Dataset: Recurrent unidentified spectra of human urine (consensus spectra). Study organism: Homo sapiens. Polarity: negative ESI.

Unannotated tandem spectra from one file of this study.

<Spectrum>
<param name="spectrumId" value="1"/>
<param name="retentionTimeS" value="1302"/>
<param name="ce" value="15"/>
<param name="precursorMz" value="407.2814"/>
<MZ>407.281</MZ>
<h>1000</h>
</Spectrum>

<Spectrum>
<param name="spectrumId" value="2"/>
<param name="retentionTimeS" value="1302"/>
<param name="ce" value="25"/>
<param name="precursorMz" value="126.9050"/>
<MZ>55.030 82.989 126.905</MZ>
<h>12 7 1000</h>
</Spectrum>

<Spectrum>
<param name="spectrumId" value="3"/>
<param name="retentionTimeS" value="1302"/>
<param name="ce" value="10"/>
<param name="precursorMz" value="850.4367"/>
<MZ>113.023 175.024 354.135 381.155 382.159 383.155 384.157 385.169 443.173 467.189 467.225 468.230 469.204 469.240 644.305 850.435</MZ>
<h>20 60 14 371 56 34 13 42 19 17 68 40 8 19 36 1000</h>
</Spectrum>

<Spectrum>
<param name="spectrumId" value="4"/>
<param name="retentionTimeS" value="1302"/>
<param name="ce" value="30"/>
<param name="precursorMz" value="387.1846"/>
<MZ>96.959 387.184</MZ>
<h>35 1000</h>
</Spectrum>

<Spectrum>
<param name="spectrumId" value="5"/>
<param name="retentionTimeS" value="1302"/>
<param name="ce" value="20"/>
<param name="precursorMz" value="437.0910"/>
<MZ>79.956 152.995 357.134 437.091</MZ>
<h>8 7 35 1000</h>
</Spectrum>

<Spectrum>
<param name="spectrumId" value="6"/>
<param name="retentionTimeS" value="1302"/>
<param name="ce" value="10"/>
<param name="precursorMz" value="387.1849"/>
<MZ>386.173 387.185</MZ>
<h>41 1000</h>
</Spectrum>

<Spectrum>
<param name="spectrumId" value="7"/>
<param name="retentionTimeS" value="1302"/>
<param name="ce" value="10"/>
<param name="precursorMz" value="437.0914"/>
<MZ>436.082 436.202 436.237 437.091 437.256</MZ>
<h>5 5 26 1000 22</h>
</Spectrum>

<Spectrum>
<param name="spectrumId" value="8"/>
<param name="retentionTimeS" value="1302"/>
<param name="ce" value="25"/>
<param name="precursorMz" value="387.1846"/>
<MZ>96.959 387.184</MZ>
<h>7 1000</h>
</Spectrum>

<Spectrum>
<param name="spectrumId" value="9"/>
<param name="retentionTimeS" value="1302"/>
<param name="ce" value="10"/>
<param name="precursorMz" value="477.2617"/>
<MZ>408.873 441.214 477.260</MZ>
<h>8 9 1000</h>
</Spectrum>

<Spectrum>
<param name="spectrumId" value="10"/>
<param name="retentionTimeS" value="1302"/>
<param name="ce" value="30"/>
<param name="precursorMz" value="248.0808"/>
<MZ>57.976 112.985 154.974 176.994 184.002 185.007 191.010 248.080</MZ>
<h>33 75 39 40 759 26 45 1000</h>
</Spectrum>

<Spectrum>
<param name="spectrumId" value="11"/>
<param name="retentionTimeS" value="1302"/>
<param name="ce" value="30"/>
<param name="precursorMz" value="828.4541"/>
<MZ>71.012 72.991 85.028 95.012 113.023 133.012 167.950 175.023 193.033 241.950 328.076 383.152 384.156 385.168 424.086 425.163 430.071 443.173 444.176 445.174 446.176 495.295</MZ>
<h>105 86 197 101 1000 109 240 329 90 106 135 412 192 449 341 554 140 689 505 510 311 111</h>
</Spectrum>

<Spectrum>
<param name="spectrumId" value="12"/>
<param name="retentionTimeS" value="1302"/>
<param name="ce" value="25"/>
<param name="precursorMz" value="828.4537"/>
<MZ>85.028 95.012 113.023 133.012 167.950 175.023 193.033 205.122 241.951 328.076 381.154 383.152 384.155 385.169 424.086 425.163 430.072 443.173 444.177 445.176 446.171 495.296</MZ>
<h>122 94 1000 94 222 541 116 92 264 152 276 582 288 613 431 672 297 860 602 715 411 134</h>
</Spectrum>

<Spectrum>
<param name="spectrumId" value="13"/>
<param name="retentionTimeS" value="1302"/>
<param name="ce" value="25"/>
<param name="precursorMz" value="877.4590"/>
<MZ>72.991 85.028 95.012 113.023 131.033 133.012 175.023 193.034 205.122 381.155 382.159 383.153 384.155 385.168 386.171 387.184 388.187 411.073 443.173 469.210 495.295 496.299</MZ>
<h>57 132 88 1000 57 88 646 64 74 348 59 118 51 301 187 958 91 90 292 46 342 59</h>
</Spectrum>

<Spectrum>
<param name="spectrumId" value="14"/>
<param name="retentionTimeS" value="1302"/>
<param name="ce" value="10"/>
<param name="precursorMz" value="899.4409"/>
<MZ>381.155 383.154 385.168 443.174 899.441</MZ>
<h>31 7 27 12 1000</h>
</Spectrum>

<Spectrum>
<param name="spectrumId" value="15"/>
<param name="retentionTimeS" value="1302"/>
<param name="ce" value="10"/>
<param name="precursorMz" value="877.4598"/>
<MZ>175.024 381.155 382.158 385.168 386.172 387.185 495.296 877.453</MZ>
<h>63 1000 114 72 37 185 84 26</h>
</Spectrum>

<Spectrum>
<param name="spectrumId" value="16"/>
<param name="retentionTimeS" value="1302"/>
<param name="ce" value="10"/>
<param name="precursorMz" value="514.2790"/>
<MZ>446.290 514.278</MZ>
<h>15 1000</h>
</Spectrum>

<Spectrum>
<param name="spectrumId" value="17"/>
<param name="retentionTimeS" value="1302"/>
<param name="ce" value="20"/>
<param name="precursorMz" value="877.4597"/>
<MZ>85.027 95.012 113.023 114.026 133.012 175.023 193.034 205.122 381.154 382.159 383.153 385.168 386.171 387.184 388.187 411.073 443.174 444.178 495.294 496.299</MZ>
<h>54 49 577 23 42 605 60 46 1000 137 70 210 127 714 82 39 167 38 262 65</h>
</Spectrum>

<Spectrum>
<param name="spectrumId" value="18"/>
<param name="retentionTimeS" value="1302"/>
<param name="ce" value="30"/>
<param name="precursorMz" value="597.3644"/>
<MZ>71.012 75.007 85.028 96.958 113.023 116.926 152.994 175.023 193.034 281.247 315.048 360.714 362.712 367.259 379.195 420.241 421.247 422.259 551.216 552.219 553.232 597.364</MZ>
<h>11 28 25 33 70 15 35 23 13 24 21 16 19 12 17 20 12 33 68 16 13 1000</h>
</Spectrum>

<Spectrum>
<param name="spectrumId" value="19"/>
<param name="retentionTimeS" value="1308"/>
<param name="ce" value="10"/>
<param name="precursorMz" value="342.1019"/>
<MZ>341.035 341.069 341.196 341.233 342.102 342.235</MZ>
<h>6 8 24 26 1000 6</h>
</Spectrum>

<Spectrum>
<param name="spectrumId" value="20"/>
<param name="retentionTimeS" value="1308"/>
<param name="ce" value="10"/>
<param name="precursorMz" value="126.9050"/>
<MZ>126.031 126.881 126.905 127.015 127.076</MZ>
<h>167 84 1000 202 12</h>
</Spectrum>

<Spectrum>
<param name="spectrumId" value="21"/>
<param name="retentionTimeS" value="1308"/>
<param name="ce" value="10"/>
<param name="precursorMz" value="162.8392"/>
<MZ>82.030 118.993 162.839</MZ>
<h>8 26 1000</h>
</Spectrum>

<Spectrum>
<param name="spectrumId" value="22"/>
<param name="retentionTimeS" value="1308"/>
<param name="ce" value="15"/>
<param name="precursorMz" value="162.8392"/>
<MZ>82.030 118.993 119.050 162.839</MZ>
<h>17 40 8 1000</h>
</Spectrum>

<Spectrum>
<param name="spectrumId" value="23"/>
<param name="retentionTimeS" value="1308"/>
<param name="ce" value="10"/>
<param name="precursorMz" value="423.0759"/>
<MZ>422.237 423.075 423.239 423.275</MZ>
<h>8 1000 20 27</h>
</Spectrum>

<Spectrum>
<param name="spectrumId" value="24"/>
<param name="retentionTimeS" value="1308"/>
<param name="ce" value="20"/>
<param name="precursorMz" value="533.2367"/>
<MZ>113.023 175.023 193.034 356.117 357.120 357.264 465.249 466.252 533.237</MZ>
<h>88 67 58 81 83 33 1000 190 719</h>
</Spectrum>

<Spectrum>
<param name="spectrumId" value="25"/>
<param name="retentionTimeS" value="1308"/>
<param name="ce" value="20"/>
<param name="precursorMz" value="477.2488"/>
<MZ>227.129 249.111 477.247</MZ>
<h>1000 32 300</h>
</Spectrum>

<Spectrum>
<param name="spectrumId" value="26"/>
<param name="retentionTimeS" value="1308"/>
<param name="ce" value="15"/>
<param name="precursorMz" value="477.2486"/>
<MZ>227.129 249.111 408.873 477.247</MZ>
<h>539 20 12 1000</h>
</Spectrum>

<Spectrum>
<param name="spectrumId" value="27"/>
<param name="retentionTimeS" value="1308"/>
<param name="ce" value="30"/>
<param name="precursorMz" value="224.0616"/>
<MZ>96.960 98.955 224.062</MZ>
<h>1000 27 578</h>
</Spectrum>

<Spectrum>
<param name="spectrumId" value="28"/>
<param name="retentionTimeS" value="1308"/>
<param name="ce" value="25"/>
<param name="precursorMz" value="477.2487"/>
<MZ>227.129 249.111 477.247</MZ>
<h>1000 32 47</h>
</Spectrum>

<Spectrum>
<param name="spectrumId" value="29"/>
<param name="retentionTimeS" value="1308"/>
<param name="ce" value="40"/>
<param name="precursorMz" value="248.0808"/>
<MZ>57.975 79.957 112.985 176.994 184.002 191.010 248.080</MZ>
<h>62 44 31 71 1000 51 41</h>
</Spectrum>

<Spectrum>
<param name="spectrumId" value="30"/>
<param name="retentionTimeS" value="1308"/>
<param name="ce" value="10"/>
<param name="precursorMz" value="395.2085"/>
<MZ>190.928 377.198 395.208</MZ>
<h>7 7 1000</h>
</Spectrum>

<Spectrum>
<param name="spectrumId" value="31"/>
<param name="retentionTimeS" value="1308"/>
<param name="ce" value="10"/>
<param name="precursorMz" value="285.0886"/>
<MZ>227.129 239.903 285.088</MZ>
<h>760 21 1000</h>
</Spectrum>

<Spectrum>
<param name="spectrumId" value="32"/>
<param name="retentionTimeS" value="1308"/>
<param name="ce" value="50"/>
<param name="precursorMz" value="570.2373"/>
<MZ>79.956 96.959 570.237</MZ>
<h>31 1000 20</h>
</Spectrum>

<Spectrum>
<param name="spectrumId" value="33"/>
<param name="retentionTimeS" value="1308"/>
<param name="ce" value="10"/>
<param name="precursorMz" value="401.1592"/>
<MZ>251.129 401.158</MZ>
<h>10 1000</h>
</Spectrum>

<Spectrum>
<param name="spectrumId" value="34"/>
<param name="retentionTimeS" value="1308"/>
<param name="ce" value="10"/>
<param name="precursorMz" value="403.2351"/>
<MZ>113.024 227.111 357.169 403.234</MZ>
<h>6 5 33 1000</h>
</Spectrum>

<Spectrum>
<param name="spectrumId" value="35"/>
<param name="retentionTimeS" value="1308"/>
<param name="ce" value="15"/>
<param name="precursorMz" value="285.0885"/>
<MZ>227.129 285.088</MZ>
<h>1000 199</h>
</Spectrum>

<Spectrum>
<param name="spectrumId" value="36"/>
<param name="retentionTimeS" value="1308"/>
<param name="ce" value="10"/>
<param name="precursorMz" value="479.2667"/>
<MZ>433.096 479.265</MZ>
<h>7 1000</h>
</Spectrum>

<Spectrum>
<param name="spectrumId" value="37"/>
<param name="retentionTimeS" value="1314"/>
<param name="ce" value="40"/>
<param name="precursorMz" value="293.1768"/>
<MZ>57.975 71.014 96.960 177.092 192.116 218.095 220.147 221.155 236.106 293.178</MZ>
<h>37 36 40 21 101 35 621 1000 239 22</h>
</Spectrum>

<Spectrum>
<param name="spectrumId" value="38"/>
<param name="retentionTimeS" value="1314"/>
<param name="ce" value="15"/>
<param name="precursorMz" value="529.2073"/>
<MZ>113.024 175.024 324.882 485.216 529.206</MZ>
<h>6 6 5 5 1000</h>
</Spectrum>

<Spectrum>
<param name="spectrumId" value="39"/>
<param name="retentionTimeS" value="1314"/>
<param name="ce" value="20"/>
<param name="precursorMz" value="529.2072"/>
<MZ>113.024 175.025 324.883 485.216 529.206</MZ>
<h>14 9 5 55 1000</h>
</Spectrum>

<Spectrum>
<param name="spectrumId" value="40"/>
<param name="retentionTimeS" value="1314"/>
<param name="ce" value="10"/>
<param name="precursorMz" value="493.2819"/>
<MZ>493.247 493.281</MZ>
<h>18 1000</h>
</Spectrum>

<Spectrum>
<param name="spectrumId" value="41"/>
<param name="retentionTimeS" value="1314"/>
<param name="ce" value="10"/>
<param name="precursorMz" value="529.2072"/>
<MZ>529.206</MZ>
<h>1000</h>
</Spectrum>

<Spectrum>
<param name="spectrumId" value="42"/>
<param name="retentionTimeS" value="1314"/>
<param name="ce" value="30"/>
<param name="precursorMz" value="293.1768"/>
<MZ>57.976 71.014 192.116 220.147 221.155 236.106 293.178</MZ>
<h>29 49 34 448 1000 764 62</h>
</Spectrum>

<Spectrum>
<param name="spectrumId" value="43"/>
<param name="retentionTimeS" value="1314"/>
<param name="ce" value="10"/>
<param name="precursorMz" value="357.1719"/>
<MZ>357.171 357.265</MZ>
<h>1000 9</h>
</Spectrum>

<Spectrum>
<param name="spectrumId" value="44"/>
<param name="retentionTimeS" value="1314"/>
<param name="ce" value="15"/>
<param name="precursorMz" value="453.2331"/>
<MZ>112.985 180.899 248.961 304.914 453.232</MZ>
<h>7 5 14 11 1000</h>
</Spectrum>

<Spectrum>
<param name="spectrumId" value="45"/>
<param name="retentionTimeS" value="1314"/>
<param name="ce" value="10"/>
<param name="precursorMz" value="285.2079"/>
<MZ>285.171 285.207</MZ>
<h>16 1000</h>
</Spectrum>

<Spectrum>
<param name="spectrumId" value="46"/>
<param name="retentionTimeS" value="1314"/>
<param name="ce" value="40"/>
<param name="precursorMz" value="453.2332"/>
<MZ>96.960 453.232</MZ>
<h>1000 542</h>
</Spectrum>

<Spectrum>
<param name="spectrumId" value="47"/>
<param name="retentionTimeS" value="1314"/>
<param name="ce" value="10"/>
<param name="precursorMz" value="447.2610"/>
<MZ>242.943 310.858 310.931 378.918 447.260</MZ>
<h>18 8 19 8 1000</h>
</Spectrum>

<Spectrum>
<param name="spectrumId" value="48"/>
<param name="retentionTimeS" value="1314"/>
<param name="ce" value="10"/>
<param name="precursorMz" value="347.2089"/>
<MZ>278.915 347.207</MZ>
<h>15 1000</h>
</Spectrum>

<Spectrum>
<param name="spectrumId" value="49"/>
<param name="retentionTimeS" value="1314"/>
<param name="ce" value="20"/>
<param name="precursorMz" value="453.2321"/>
<MZ>96.959 112.985 248.960 453.231</MZ>
<h>7 12 8 1000</h>
</Spectrum>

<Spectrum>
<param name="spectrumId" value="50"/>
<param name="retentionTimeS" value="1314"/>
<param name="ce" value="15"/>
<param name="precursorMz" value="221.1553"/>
<MZ>220.793 221.083 221.120 221.155</MZ>
<h>39 6 16 1000</h>
</Spectrum>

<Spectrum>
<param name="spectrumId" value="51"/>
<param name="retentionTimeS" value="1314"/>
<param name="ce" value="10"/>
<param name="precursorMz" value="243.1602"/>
<MZ>174.956 181.160 243.160</MZ>
<h>24 17 1000</h>
</Spectrum>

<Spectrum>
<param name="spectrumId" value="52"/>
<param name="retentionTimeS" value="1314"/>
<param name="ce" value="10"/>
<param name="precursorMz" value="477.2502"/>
<MZ>227.129 408.872 477.249</MZ>
<h>6 10 1000</h>
</Spectrum>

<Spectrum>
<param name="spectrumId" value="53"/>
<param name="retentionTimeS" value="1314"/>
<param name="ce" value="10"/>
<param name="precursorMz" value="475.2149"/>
<MZ>175.024 407.101 475.214</MZ>
<h>6 5 1000</h>
</Spectrum>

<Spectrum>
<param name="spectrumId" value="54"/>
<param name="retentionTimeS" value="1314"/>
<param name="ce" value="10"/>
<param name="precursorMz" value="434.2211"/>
<MZ>350.163 434.220</MZ>
<h>19 1000</h>
</Spectrum>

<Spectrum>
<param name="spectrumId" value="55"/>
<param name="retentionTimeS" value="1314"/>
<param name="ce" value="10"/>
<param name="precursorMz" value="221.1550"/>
<MZ>220.794 221.155</MZ>
<h>8 1000</h>
</Spectrum>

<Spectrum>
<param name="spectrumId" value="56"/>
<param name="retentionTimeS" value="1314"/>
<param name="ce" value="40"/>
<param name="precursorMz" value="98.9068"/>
<MZ>62.930 71.013 78.965 81.953 82.954 88.896 96.976 96.988 98.907</MZ>
<h>176 37 409 511 1000 22 128 22 403</h>
</Spectrum>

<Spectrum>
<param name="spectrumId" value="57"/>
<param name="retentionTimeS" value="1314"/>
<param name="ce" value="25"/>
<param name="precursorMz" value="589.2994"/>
<MZ>112.984 113.023 116.927 201.021 227.127 304.912 317.097 375.045 385.085 414.231 521.210 589.298</MZ>
<h>20 23 7 13 15 19 18 20 18 24 21 1000</h>
</Spectrum>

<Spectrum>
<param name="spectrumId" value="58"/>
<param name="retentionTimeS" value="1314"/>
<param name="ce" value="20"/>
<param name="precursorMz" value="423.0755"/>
<MZ>247.028 343.118 344.121 423.075</MZ>
<h>10 60 11 1000</h>
</Spectrum>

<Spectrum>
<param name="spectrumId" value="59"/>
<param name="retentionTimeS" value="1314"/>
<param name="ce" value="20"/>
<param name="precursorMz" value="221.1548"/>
<MZ>221.154</MZ>
<h>1000</h>
</Spectrum>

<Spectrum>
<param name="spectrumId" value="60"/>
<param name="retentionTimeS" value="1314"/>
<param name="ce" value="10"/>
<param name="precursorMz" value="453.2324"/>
<MZ>248.960 316.948 453.232</MZ>
<h>8 12 1000</h>
</Spectrum>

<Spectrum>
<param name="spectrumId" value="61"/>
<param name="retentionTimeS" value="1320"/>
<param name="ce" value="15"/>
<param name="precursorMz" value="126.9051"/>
<MZ>55.030 82.946 126.905</MZ>
<h>8 6 1000</h>
</Spectrum>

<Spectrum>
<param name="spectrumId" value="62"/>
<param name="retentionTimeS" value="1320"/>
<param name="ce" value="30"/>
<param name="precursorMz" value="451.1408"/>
<MZ>96.959 383.153 384.156</MZ>
<h>83 1000 165</h>
</Spectrum>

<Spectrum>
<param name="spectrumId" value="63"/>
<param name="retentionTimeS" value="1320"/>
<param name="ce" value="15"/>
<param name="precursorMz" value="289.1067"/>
<MZ>245.116 289.106</MZ>
<h>463 1000</h>
</Spectrum>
